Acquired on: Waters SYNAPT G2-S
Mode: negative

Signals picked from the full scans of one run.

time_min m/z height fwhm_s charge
5.34 477.101 1.5e4 15 1
5.34 499.083 6.4e3 15 -
5.34 396.110 2.5e3 20 -
5.34 272.095 2.2e3 33 -
5.34 443.173 1.8e3 12 -
5.48 437.107 1.9e4 20 -
5.48 239.902 1.6e3 80 1
5.56 112.985 3.4e3 48 -
5.56 405.174 3.3e3 16 -
5.56 383.169 2.3e3 25 -
5.56 367.047 2.0e3 13 -
5.56 481.243 1.9e3 41 1
5.62 199.097 9.6e3 16 -
5.62 221.079 6.9e3 33 -
5.62 409.184 4.4e3 25 -
5.62 385.168 2.6e3 16 -
5.62 423.074 2.2e3 25 -
5.62 274.111 2.0e3 16 -
5.62 185.118 1.8e3 32 -
5.70 439.160 5.2e4 12 -
5.70 461.142 1.6e4 15 1
5.70 465.178 2.3e3 20 -
5.75 473.145 5.4e4 12 1
5.75 505.207 1.0e4 15 -
5.75 449.202 3.8e3 20 -
5.75 407.191 2.2e3 57 -
5.75 243.124 1.6e3 37 -
5.75 451.123 1.6e3 16 -
5.81 155.108 2.8e3 20 -
5.81 401.144 1.9e3 20 -
5.89 339.108 8.8e3 25 -
5.89 450.175 3.6e3 24 -
5.89 317.124 2.4e3 37 -
5.95 398.125 5.2e3 25 1
5.95 396.111 3.3e3 21 1
6.03 495.222 2.7e5 13 -
6.03 517.203 5.5e4 13 -
6.03 345.154 2.5e4 25 1
6.03 199.097 2.1e4 17 -
6.03 609.250 1.5e4 13 1
6.03 413.142 4.5e3 21 -
6.03 483.256 2.2e3 21 -
6.03 397.149 2.1e3 32 -
6.03 563.246 1.7e3 17 -
6.03 410.126 1.6e3 17 -
6.09 541.263 2.2e5 13 1
6.09 445.206 3.3e4 17 -
6.09 469.209 2.1e4 25 1
6.09 427.159 1.0e4 20 1
6.09 281.102 5.8e3 20 -
6.09 511.253 5.3e3 17 -
6.09 533.167 5.1e3 13 -
6.09 448.160 4.7e3 24 -
6.09 477.213 4.5e3 20 -
6.09 269.175 4.3e3 24 -
6.09 468.198 3.7e3 17 -
6.09 183.103 3.7e3 24 -
6.09 443.191 3.7e3 25 -
6.09 479.154 2.3e3 20 -
6.09 478.168 2.1e3 15 -
6.09 307.084 2.1e3 12 -
6.09 361.149 1.9e3 40 -
6.09 745.223 1.6e3 15 -
6.17 411.201 7.0e4 15 1
6.17 431.227 4.4e4 15 1
6.17 201.113 2.3e4 15 -
6.17 523.252 1.9e4 15 -
6.17 509.237 1.2e4 15 -
6.17 223.095 7.9e3 20 -
6.17 387.200 6.7e3 12 -
6.17 449.143 5.9e3 12 -
6.17 499.214 4.3e3 20 -
6.17 409.185 1.9e3 37 -
6.17 403.159 1.7e3 29 -
6.23 383.152 6.7e4 12 1
6.23 537.232 1.1e4 20 1
6.23 431.191 1.1e4 17 1
6.23 527.283 7.9e3 25 1
6.23 453.141 6.9e3 17 -
6.23 246.075 6.6e3 20 2
6.23 477.232 4.7e3 20 -
6.23 377.180 2.8e3 25 -
6.29 462.175 5.6e4 15 1
6.29 439.162 3.4e4 12 1
6.29 509.273 3.2e4 15 -
6.29 464.189 8.4e3 29 -
6.29 476.154 7.2e3 29 -
6.29 354.100 6.7e3 12 -
6.29 483.186 4.7e3 29 -
6.29 357.098 4.6e3 17 -
6.29 505.262 3.9e3 12 -
6.29 461.143 3.9e3 20 -
6.29 344.156 3.5e3 15 -
6.29 447.222 2.6e3 15 -
6.29 253.144 2.4e3 15 -
6.29 293.149 1.9e3 29 -
6.29 179.107 1.7e3 25 -
6.29 233.080 1.6e3 29 -
6.37 541.264 2.8e5 17 -
6.37 525.269 6.6e4 13 1
6.37 259.028 3.4e4 20 -
6.37 213.113 3.1e4 17 -
6.37 433.207 2.7e4 13 1
6.37 437.147 1.7e4 17 -
6.37 412.143 1.1e4 20 -
6.37 273.170 7.8e3 17 -
6.37 235.095 7.6e3 17 -
6.37 455.189 5.7e3 20 1
6.37 231.033 4.0e3 13 -
6.37 425.179 3.4e3 32 1
6.37 359.134 1.7e3 29 -
6.42 539.248 2.8e5 17 1
6.42 479.227 6.7e4 12 -
6.42 387.165 3.5e4 17 -
6.42 483.258 1.7e4 22 -
6.42 271.121 8.3e3 29 -
6.42 511.252 7.5e3 17 1
6.42 547.214 5.5e3 25 -
6.42 415.232 4.3e3 17 -
6.42 333.206 3.3e3 29 -
6.42 287.148 2.6e3 13 -
6.42 455.152 2.4e3 25 -
6.42 295.165 1.8e3 32 -
6.42 462.284 1.7e3 69 -
6.51 481.243 1.3e5 17 1
6.51 272.129 5.0e4 24 -
6.51 341.124 2.6e4 22 1
6.51 511.290 2.5e4 20 -
6.51 453.177 2.1e4 17 -
6.51 167.108 1.4e4 20 -
6.51 165.092 9.2e3 25 -
6.51 409.111 9.0e3 17 -
6.51 549.230 8.5e3 25 -
6.51 422.127 7.3e3 24 -
6.51 465.178 3.9e3 32 1
6.51 269.139 2.6e3 29 -
6.56 343.139 6.1e4 17 1
6.56 385.168 2.3e4 17 -
6.56 175.025 2.1e4 24 1
6.56 113.024 1.5e4 24 1
6.56 411.126 1.3e4 17 -
6.56 474.175 5.2e3 20 -
6.56 451.162 5.0e3 25 -
6.56 505.263 4.6e3 25 -
6.56 373.148 3.2e3 32 -
6.56 247.095 3.0e3 17 -
6.56 290.143 2.5e3 20 -
6.56 347.185 2.1e3 32 -
6.65 509.273 9.6e4 12 -
6.65 327.143 6.5e4 12 -
6.65 411.200 4.8e4 15 1
6.65 523.252 3.0e4 15 -
6.65 389.180 1.8e4 15 1
6.65 467.192 1.7e4 15 1
6.65 429.211 1.2e4 15 1
6.65 443.190 8.1e3 15 -
6.65 413.179 4.6e3 29 1
6.65 429.175 4.5e3 20 -
6.65 479.188 4.2e3 15 -
6.65 267.123 3.6e3 20 -
6.65 281.123 3.4e3 52 2
6.65 481.170 2.5e3 24 -
6.65 640.329 2.4e3 24 -
6.65 181.123 2.1e3 29 -
6.65 407.278 2.0e3 24 -
6.65 368.115 2.0e3 29 -
6.70 352.084 3.1e5 17 1
6.70 476.190 4.3e4 15 -
6.70 567.278 1.3e4 20 1
6.70 300.126 7.0e3 12 -
6.70 215.128 6.2e3 12 -
6.70 643.366 5.9e3 12 -
6.70 437.179 5.4e3 17 -
6.70 231.050 4.2e3 17 -
6.70 529.263 3.5e3 17 1
6.70 507.219 2.6e3 17 -
6.70 533.163 1.7e3 20 -
6.76 526.245 3.6e4 20 1
6.76 317.102 3.6e4 24 -
6.76 329.159 3.3e4 24 1
6.76 427.195 2.3e4 20 1
6.76 415.195 1.9e4 15 1
6.76 270.113 1.7e4 24 -
6.76 523.215 1.0e4 20 -
6.76 521.200 9.4e3 24 -
6.76 249.111 3.9e3 20 -
6.76 532.310 3.7e3 33 -
6.76 547.179 2.9e3 15 -
6.76 379.210 2.5e3 25 -
6.76 397.147 2.4e3 20 -
6.76 487.251 2.3e3 25 1
6.76 346.169 1.9e3 20 -
6.76 251.165 1.6e3 25 -
6.84 451.198 1.2e5 17 -
6.84 435.221 2.5e4 20 -
6.84 481.205 1.5e4 20 -
6.84 225.113 1.1e4 12 -
6.84 280.621 9.2e3 52 -
6.84 441.174 6.0e3 12 -
6.84 227.128 5.9e3 20 1
6.84 457.204 5.8e3 17 1
6.84 271.154 5.7e3 17 -
6.84 193.035 4.5e3 37 -
6.84 519.184 4.4e3 29 -
6.84 503.187 3.8e3 33 -
6.84 438.157 2.6e3 33 -
6.84 232.059 2.5e3 24 2
6.84 349.200 1.9e3 32 -
6.84 409.221 1.6e3 29 -
6.90 449.183 6.3e4 17 -
6.90 509.273 3.7e4 17 -
6.90 613.357 1.5e4 12 -
6.90 565.298 1.1e4 17 1
6.90 507.258 1.0e4 20 -
6.90 367.138 3.8e3 21 -
6.90 459.221 3.1e3 32 1
6.90 440.173 2.2e3 20 -
6.98 567.314 3.6e4 17 1
6.98 463.232 2.8e4 17 1
6.98 461.237 1.2e4 25 -
6.98 287.610 4.5e3 20 2
6.98 531.218 2.5e3 25 -
6.98 302.142 2.5e3 17 -
6.98 483.217 2.5e3 25 -
6.98 430.177 2.4e3 17 -
6.98 213.149 2.0e3 20 -
6.98 431.226 1.6e3 32 -
6.98 497.275 1.6e3 17 -
7.04 309.101 2.0e6 12 -
7.04 511.289 3.7e4 20 -
7.04 367.157 3.1e4 33 -
7.04 229.144 1.5e4 12 -
7.04 298.144 7.9e3 29 -
7.04 467.194 6.8e3 20 -
7.04 251.127 5.1e3 12 -
7.04 391.195 4.9e3 24 -
7.04 238.077 4.4e3 25 2
7.04 505.204 4.4e3 32 -
7.04 624.336 2.8e3 20 -
7.04 311.167 1.7e3 40 1
7.04 392.115 1.6e3 20 -
7.12 528.261 6.2e4 12 1
7.12 417.211 5.0e4 15 1
7.12 345.154 2.2e4 15 1
7.12 627.371 1.5e4 20 1
7.12 509.236 8.4e3 15 1
7.12 448.304 7.9e3 12 1
7.12 439.194 7.5e3 15 1
7.12 369.154 6.9e3 15 -
7.12 413.141 5.6e3 12 -
7.12 245.066 4.5e3 28 2
7.12 625.355 3.9e3 28 1
7.12 169.123 3.5e3 20 -
7.12 493.243 3.0e3 24 -
7.12 289.105 1.9e3 20 -
7.18 465.247 8.9e5 12 1
7.18 533.234 6.3e4 15 1
7.18 413.216 1.8e4 17 1
7.18 389.180 4.8e3 12 -
7.18 253.144 3.3e3 20 -
7.18 455.227 2.2e3 17 -
7.18 437.141 2.1e3 12 -
7.18 425.178 1.8e3 20 -
7.24 509.273 5.7e4 20 -
7.24 378.100 2.1e4 25 1
7.24 224.061 1.2e4 28 2
7.24 607.346 5.9e3 15 1
7.24 225.060 1.9e3 25 2
7.32 471.240 3.1e4 12 1
7.32 369.173 2.4e4 15 1
7.32 511.253 6.3e3 20 1
7.32 443.227 4.3e3 17 1
7.32 381.154 2.1e3 13 -
7.32 491.226 1.9e3 13 -
7.38 446.289 4.1e4 12 -
7.38 514.276 4.7e3 16 1
7.38 467.263 4.5e3 28 -
7.38 183.139 2.3e3 21 -
7.38 499.289 2.2e3 16 1
7.38 333.191 2.0e3 33 -
7.38 183.103 1.6e3 20 -
7.46 489.268 1.1e4 21 -
7.46 493.278 5.0e3 16 1
7.46 471.258 2.0e3 25 1
7.51 395.206 2.0e4 16 1
7.51 243.159 3.7e3 32 -
7.51 463.193 2.3e3 16 -
7.59 512.266 1.3e5 12 1
7.59 421.225 4.7e3 25 1
7.59 491.284 4.1e3 20 -
7.59 289.620 1.6e3 51 -
7.71 397.222 1.3e4 23 1
7.79 288.619 5.3e3 33 2
7.92 417.227 1.8e3 28 -
7.98 325.183 1.4e4 31 1
8.06 293.178 8.2e3 20 1
8.12 265.147 2.2e3 109 -
8.17 447.237 4.3e3 15 -
8.39 315.253 2.4e3 16 -
8.39 343.247 1.8e3 16 -
8.85 297.242 1.8e3 13 -
9.24 299.258 1.9e4 13 -
9.24 367.245 2.6e3 13 -
9.32 311.201 4.0e4 25 -
9.46 271.227 3.0e3 28 -
9.57 116.929 1.7e4 176 -
9.57 117.929 2.5e3 56 -
9.57 342.872 1.7e3 68 1
9.65 327.126 2.1e4 17 -
9.65 299.259 2.2e3 17 -
9.65 274.884 2.0e3 64 -
9.65 194.905 2.0e3 68 -
9.79 339.199 6.1e3 61 1
9.93 238.835 1.6e3 63 -
9.93 341.142 1.6e3 12 -
10.04 100.934 5.6e3 191 -
10.18 355.157 9.2e4 12 -
10.32 200.859 1.9e3 84 -
10.40 144.923 4.0e3 115 -
10.73 265.147 1.6e4 28 1
10.78 383.189 6.0e3 12 -
10.86 297.152 4.3e3 51 1
12.64 321.173 4.6e3 33 1
13.19 379.155 2.3e3 23 1
13.25 311.168 2.8e4 23 1
13.25 348.894 2.8e3 33 -
13.25 309.173 2.4e3 20 1
13.25 804.736 1.7e3 17 -
13.31 112.986 3.0e4 20 -
13.31 316.947 2.6e4 25 -
13.31 180.973 1.1e4 25 -
13.31 332.921 8.1e3 20 1
13.31 484.869 4.9e3 17 -
13.31 264.934 4.6e3 48 -
13.31 636.816 3.5e3 17 1
13.31 788.763 3.2e3 17 -
13.31 416.881 3.0e3 48 -
13.31 568.829 2.5e3 20 -
13.31 720.776 2.4e3 17 -
13.31 500.842 2.2e3 25 -
13.31 652.790 1.8e3 17 -
13.44 102.934 2.3e3 32 -
13.58 116.929 3.7e4 13 -
13.58 117.929 4.5e3 16 -
13.58 280.621 3.6e3 20 2
13.58 224.062 1.8e3 20 -
13.58 164.927 1.6e3 16 -
13.78 145.931 1.3e4 44 1
13.78 235.925 6.5e3 52 1
13.78 352.853 6.0e3 28 1
13.78 101.941 4.9e3 39 -
13.78 151.923 3.1e3 52 -
13.78 262.858 2.3e3 33 -
13.85 420.840 3.8e3 35 -
13.85 356.829 2.3e3 31 -
13.91 424.817 1.9e3 35 1
